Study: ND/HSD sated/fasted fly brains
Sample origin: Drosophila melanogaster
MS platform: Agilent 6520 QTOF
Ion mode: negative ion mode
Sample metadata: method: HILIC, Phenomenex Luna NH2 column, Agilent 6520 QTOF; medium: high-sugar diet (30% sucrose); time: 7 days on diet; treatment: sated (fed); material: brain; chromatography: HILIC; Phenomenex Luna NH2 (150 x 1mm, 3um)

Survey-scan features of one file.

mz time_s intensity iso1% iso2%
703.541 215 8.5e2 - -
254.907 215 8.2e2 - -
768.543 216 2.0e3 56 -
473.284 216 1.4e3 - -
756.549 216 1.3e3 - -
253.219 216 9.2e2 - -
704.557 217 2.3e3 - -
473.281 217 1.4e3 - -
783.542 217 1.0e3 - -
365.235 217 8.0e2 - -
732.587 218 1.6e3 40 -
820.396 218 1.3e3 51 -
335.227 218 1.3e3 - -
253.216 218 9.5e2 - -
395.248 220 1.8e3 - -
439.275 220 9.8e2 - -
351.220 221 2.2e3 20 -
1016.990 221 7.8e2 - -
479.483 222 3.1e3 49 -
171.137 222 1.1e3 - -
421.397 222 1.1e3 - -
729.355 222 1.0e3 - -
659.248 223 2.7e3 50 27
233.044 223 1.1e3 - -
705.561 223 9.3e2 - -
242.077 223 8.2e2 - -
208.071 225 1.4e3 - -
281.257 225 9.1e2 - -
425.256 226 1.6e3 29 -
569.270 226 7.9e2 - -
469.284 227 9.4e2 - -
368.975 228 1.3e3 - -
150.934 228 8.8e2 - -
177.041 228 8.6e2 - -
212.073 228 8.3e2 - -
381.234 229 2.7e3 25 -
493.467 229 1.6e3 39 -
487.420 229 1.2e3 - -
475.356 229 1.0e3 - -
210.914 229 1.0e3 - -
121.030 229 9.8e2 - -
459.397 229 9.5e2 - -
247.052 229 8.7e2 - -
793.505 230 8.7e2 - -
338.211 230 8.0e2 - -
135.971 230 7.9e2 - -
367.223 231 2.1e3 - -
323.192 231 1.7e3 - -
465.434 232 3.2e3 38 -
721.500 232 2.0e3 - -
467.142 233 1.3e3 - -
171.139 233 1.3e3 - -
759.527 233 8.7e2 - -
411.388 234 1.4e3 - -
691.502 234 1.4e3 - -
421.404 235 1.4e3 - -
208.068 235 1.2e3 - -
310.178 235 1.1e3 - -
336.897 235 1.1e3 - -
459.393 235 8.8e2 - -
501.408 235 7.6e2 - -
741.514 236 3.1e3 - -
397.226 236 2.3e3 35 -
441.253 236 1.2e3 - -
156.945 236 1.2e3 - -
247.047 236 1.0e3 - -
411.241 236 9.6e2 - -
451.268 236 8.0e2 - -
210.919 237 1.3e3 - -
176.926 237 8.1e2 - -
513.164 238 3.4e3 39 20
354.205 238 8.8e2 - -
193.055 239 1.0e3 - -
411.382 239 8.5e2 - -
431.366 240 1.1e3 - -
242.078 240 9.2e2 - -
349.205 240 8.9e2 - -
292.893 240 8.6e2 - -
383.355 241 1.8e3 - -
437.404 242 3.2e3 41 -
294.133 242 1.3e3 - -
439.113 243 2.1e3 27 -
254.906 244 8.1e2 - -
688.545 245 1.8e3 - -
403.335 245 1.2e3 - -
463.347 245 1.1e3 - -
251.141 245 8.5e2 - -
403.332 246 1.4e3 - -
607.264 246 8.3e2 - -
667.300 249 2.1e3 46 -
689.537 249 1.1e3 - -
500.150 250 2.5e3 49 18
309.170 250 1.2e3 - -
247.050 250 1.1e3 - -
233.047 250 9.3e2 - -
251.137 251 1.1e3 - -
365.344 252 1.4e3 - -
303.199 253 2.4e3 - -
409.373 253 2.4e3 37 -
718.529 253 1.2e3 - -
156.947 254 1.3e3 - -
121.030 254 1.1e3 - -
563.111 254 1.1e3 - -
192.902 254 1.0e3 - -
337.196 255 8.9e2 - -
435.315 256 1.3e3 30 -
343.116 256 9.2e2 - -
227.201 257 9.3e2 - -
341.332 258 2.1e3 - -
563.107 259 8.4e2 - -
261.059 260 1.5e3 - -
1031.977 260 1.2e3 - -
794.003 260 9.9e2 - -
800.532 260 8.9e2 - -
325.309 261 3.4e3 - -
423.408 262 9.3e2 - -
292.889 262 8.8e2 - -
381.353 263 1.4e3 - -
177.040 263 8.3e2 - -
253.021 263 7.9e2 - -
337.183 263 7.8e2 - -
276.169 263 7.8e2 - -
323.170 264 1.6e3 - -
381.346 264 1.3e3 - -
337.312 264 1.1e3 - -
193.055 264 9.9e2 - -
326.310 264 8.3e2 - -
176.929 264 8.0e2 - -
639.267 265 2.9e3 30 -
689.553 267 8.1e2 - -
217.030 268 1.8e3 - -
800.541 268 8.1e2 - -
449.133 268 7.6e2 - -
285.044 269 1.1e3 - -
186.971 269 7.7e2 - -
176.044 270 1.9e3 - -
285.097 271 1.6e3 - -
399.067 271 9.1e2 - -
232.923 272 3.0e3 - -
217.030 273 1.9e3 - -
336.898 273 1.4e3 - -
247.045 273 1.4e3 - -
380.082 273 1.1e3 - -
423.108 274 7.6e2 - -
309.278 275 1.5e3 - -
536.298 275 1.2e3 - -
401.228 275 9.3e2 - -
292.889 275 8.9e2 - -
309.280 276 1.8e3 - -
286.911 276 1.2e3 - -
134.972 276 9.4e2 - -
208.934 277 1.6e3 - -
309.157 277 1.4e3 - -
181.070 277 7.7e2 - -
157.035 278 9.7e2 - -
192.904 278 7.9e2 - -
534.289 279 7.9e2 - -
209.084 280 2.0e3 - -
376.216 280 1.0e3 - -
417.209 280 8.4e2 - -
463.328 280 8.2e2 - -
270.880 281 1.1e3 - -
383.225 281 9.3e2 - -
691.972 282 1.7e3 - -
457.232 282 1.5e3 43 -
120.039 282 1.4e3 - -
509.351 282 1.1e3 - -
794.005 282 1.1e3 - -
261.058 282 1.1e3 - -
969.001 282 8.2e2 - -
367.246 283 1.7e3 - -
323.254 283 1.4e3 - -
625.380 283 1.3e3 31 -
401.232 284 1.6e3 - -
210.920 284 1.5e3 - -
457.227 284 1.3e3 - -
295.261 284 1.1e3 - -
463.322 284 9.1e2 - -
285.100 285 2.0e3 - -
366.266 285 9.8e2 - -
402.131 285 8.0e2 - -
416.324 285 7.8e2 - -
508.273 285 7.6e2 - -
183.011 286 9.1e2 - -
495.335 286 8.6e2 46 -
286.273 287 1.7e3 - -
295.137 287 1.2e3 - -
193.053 287 1.0e3 - -
380.085 288 1.1e3 - -
485.130 288 9.7e2 - -
508.266 288 8.0e2 - -
683.228 288 7.5e2 - -
258.920 289 1.4e3 - -
249.029 289 1.0e3 - -
447.135 289 8.2e2 - -
489.357 290 1.1e3 - -
511.054 290 1.1e3 - -
271.251 290 1.1e3 - -
363.247 290 1.1e3 - -
847.571 290 8.4e2 - -
